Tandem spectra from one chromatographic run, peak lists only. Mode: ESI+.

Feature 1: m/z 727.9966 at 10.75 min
strong (>30%): 133.0849 144.0767 166.0882 177.1113 188.1037 377.2117
medium (5-30%): 134.0925 169.1967 210.1150 221.1370 232.1259 292.7259 333.1891 341.3433 419.2224 427.3018 471.3367 513.3729 529.3658 657.3580

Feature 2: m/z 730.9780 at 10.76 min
strong (>30%): 730.9768
medium (5-30%): 133.0849 144.0770 166.0878 177.1128 188.1028 333.1873 377.2096 421.2404
weak (<5%): 221.1381 479.2559 728.0166 728.4998

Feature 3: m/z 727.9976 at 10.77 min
strong (>30%): 133.0850 144.0749 166.0889 177.1107 188.1027 210.1145 221.1395 333.1867
medium (5-30%): 178.1097 232.1250 465.2767 485.3347

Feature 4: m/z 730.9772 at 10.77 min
strong (>30%): 730.9749
medium (5-30%): 133.0847 144.0762 166.0901 210.1113
weak (<5%): 177.1112 188.1010 221.1340 232.1338 289.1564 333.1879 377.2143 421.2492 728.5082

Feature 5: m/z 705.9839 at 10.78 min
strong (>30%): 133.0858 144.0767 166.0885 177.1113 188.1022 221.1375 254.1417 333.1883 341.3413 419.2210 421.2372 469.3452
medium (5-30%): 155.0986 178.1122 210.1144 219.1219 265.1644 309.1864 377.2104 441.3221 595.3323

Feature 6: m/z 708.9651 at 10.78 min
strong (>30%): 708.9617
medium (5-30%): 133.0851 144.0747 166.0899 177.1113 188.1007 333.1852
weak (<5%): 178.1152 221.1365 232.1312 265.1617 377.2126 457.3121 701.3952

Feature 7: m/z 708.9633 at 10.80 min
strong (>30%): 708.9656
medium (5-30%): 144.0766
weak (<5%): 133.0857 166.0882 177.1131 188.1009 210.1130 336.2491

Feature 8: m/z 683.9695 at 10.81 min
strong (>30%): 133.0863 134.0885 144.0760 166.0896 177.1112 188.1023 210.1141 221.1369 254.1358 377.2127
medium (5-30%): 111.0700 117.0921 155.0986 178.1124 333.1866 341.3479 421.2294 499.3574 515.3405

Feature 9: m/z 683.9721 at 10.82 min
strong (>30%): 133.0855 144.0762 166.0894 177.1124 188.1013 210.1119 377.2132 421.2371
medium (5-30%): 124.0804 131.0692 155.0947 221.1368 232.1305 276.1491 311.2930 314.2414 333.1884 341.3383 375.1973 419.2273 441.3157 463.2475 469.3546 485.3481 499.3523 545.3647 639.3605 657.3675

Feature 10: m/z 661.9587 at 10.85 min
strong (>30%): 133.0860 177.1107 659.4690
medium (5-30%): 102.0672 144.0768 166.0898 188.1012 210.1161 221.1364 232.1282 265.1679 333.1858 377.2129 378.2167 419.2264 421.2404 455.3336
weak (<5%): 134.0894 331.1770 399.2761 515.3599 517.3285 569.3108 657.3672

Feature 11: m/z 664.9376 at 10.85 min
strong (>30%): 664.9376
medium (5-30%): 133.0856 144.0768
weak (<5%): 117.0875 166.0880 177.1134 188.1015 210.1152 289.1581 333.1907 334.1952 377.2118 378.2191 393.2042 419.2250 421.2381 455.3360 499.3517 501.3345 657.3616 658.3759 661.4756

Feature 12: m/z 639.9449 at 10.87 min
strong (>30%): 133.0856 144.0768 166.0886 177.1104 188.1011 221.1352 311.2917 333.1867 377.2094
medium (5-30%): 124.0828 146.0937 199.0929 283.2613 289.1609 312.2936 331.1772 421.2388 422.2421 443.2948 463.2511 485.3484 499.3565 569.3136

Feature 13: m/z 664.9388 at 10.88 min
strong (>30%): 664.9413
medium (5-30%): 133.0860 144.0741 166.0893 661.4852
weak (<5%): 377.2106 378.2252

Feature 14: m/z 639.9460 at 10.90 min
strong (>30%): 133.0852 144.0756 166.0901 177.1115 221.1364 377.2140
medium (5-30%): 155.0985 188.1002 210.1125 232.1321 265.1620 283.2587 289.1623 311.2949 333.1862 341.3430 375.2010 378.2162 385.2484 393.2140 413.2860 421.2426 422.2468 469.3597 569.3135 613.3494

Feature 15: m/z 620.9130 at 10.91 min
strong (>30%): 620.9117
medium (5-30%): 144.0761
weak (<5%): 133.0863 166.0885 177.1103 188.1043 210.1133 333.1885 334.1928 377.2127 419.2197 421.2340 422.2497 427.2985 463.2448 525.2797 569.3160 613.3389 617.4470 618.4463 619.3557

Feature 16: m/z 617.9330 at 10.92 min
strong (>30%): 133.0860 177.1113 615.4427
medium (5-30%): 144.0763 166.0873 188.1000 221.1376 333.1860 377.2122 427.2980 485.3415 513.3712 613.3391
weak (<5%): 161.1201 210.1131 421.2409 441.3175 465.2604 469.3513 507.2802 569.3104 611.3376 615.3457

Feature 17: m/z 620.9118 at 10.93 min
strong (>30%): 620.9119
medium (5-30%): 133.0863 166.0871 177.1132 333.1871
weak (<5%): 144.0790 188.1010 189.0985 210.1091 377.2122 399.2658 421.2460 443.2953 507.2752 614.3301

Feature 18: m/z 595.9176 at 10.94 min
strong (>30%): 133.0854 144.0763 166.0896 177.1114
medium (5-30%): 102.0686 122.0640 178.1155 188.1016 221.1364 232.1274 265.1636 311.2908 333.1837 377.2148 421.2369 455.3204 471.3210 485.3454 499.3627 513.3858 527.3856 569.3128 570.3233

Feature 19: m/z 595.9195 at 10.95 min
strong (>30%): 133.0856 144.0762 166.0891 177.1101 188.1030 221.1375 377.2149
medium (5-30%): 117.0896 124.0806 134.0901 155.0976 178.1169 210.1140 265.1639 311.2876 333.1886 375.1974 421.2379 422.2458 463.2480 485.3415 507.2727 569.3080

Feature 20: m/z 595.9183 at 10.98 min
strong (>30%): 133.0869 144.0758 166.0877 177.1115 188.0989 221.1356 232.1280 569.3115
medium (5-30%): 178.1173 311.2923 333.1823 335.1887 375.1951 377.2127 422.2376

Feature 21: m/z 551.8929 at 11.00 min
strong (>30%): 133.0860 144.0746 166.0885 177.1119 199.1237 311.2920 333.1809 377.2131 481.2616 485.3419
medium (5-30%): 117.0898 146.0952 289.1571 393.2136 421.2383

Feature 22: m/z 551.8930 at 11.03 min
strong (>30%): 133.0869 144.0750 166.0887 177.1122 333.1851 421.2401 525.2853
medium (5-30%): 102.0653 146.0923 221.1380 331.1697 375.2020 377.2116 378.2132 419.2153 441.3123 455.3344 469.3604 485.3455 499.3655 501.3484 523.2698 543.3907

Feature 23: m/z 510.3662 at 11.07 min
strong (>30%): 133.0854 166.0905 177.1118 421.2410

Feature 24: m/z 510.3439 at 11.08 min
strong (>30%): 510.3448
medium (5-30%): 133.0862 144.0759 166.0895 177.1152 377.2156 481.2635
weak (<5%): 221.1374 421.2398

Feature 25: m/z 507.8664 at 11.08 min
strong (>30%): 133.0862 144.0753 166.0892 177.1130 210.1143 221.1363 333.1885 375.1948 377.2141 481.2633
medium (5-30%): 102.0696 175.1038 331.1696 421.2297

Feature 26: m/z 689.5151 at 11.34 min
strong (>30%): 689.5148
weak (<5%): 687.4081

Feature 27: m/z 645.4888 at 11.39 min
strong (>30%): 645.4871
medium (5-30%): 643.4725

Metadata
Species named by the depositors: Homo sapiens
Mass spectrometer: maXis
Health: no asthma
Material: child mattress dust
Project: Mattress Dust
Keywords: asthma
Accession: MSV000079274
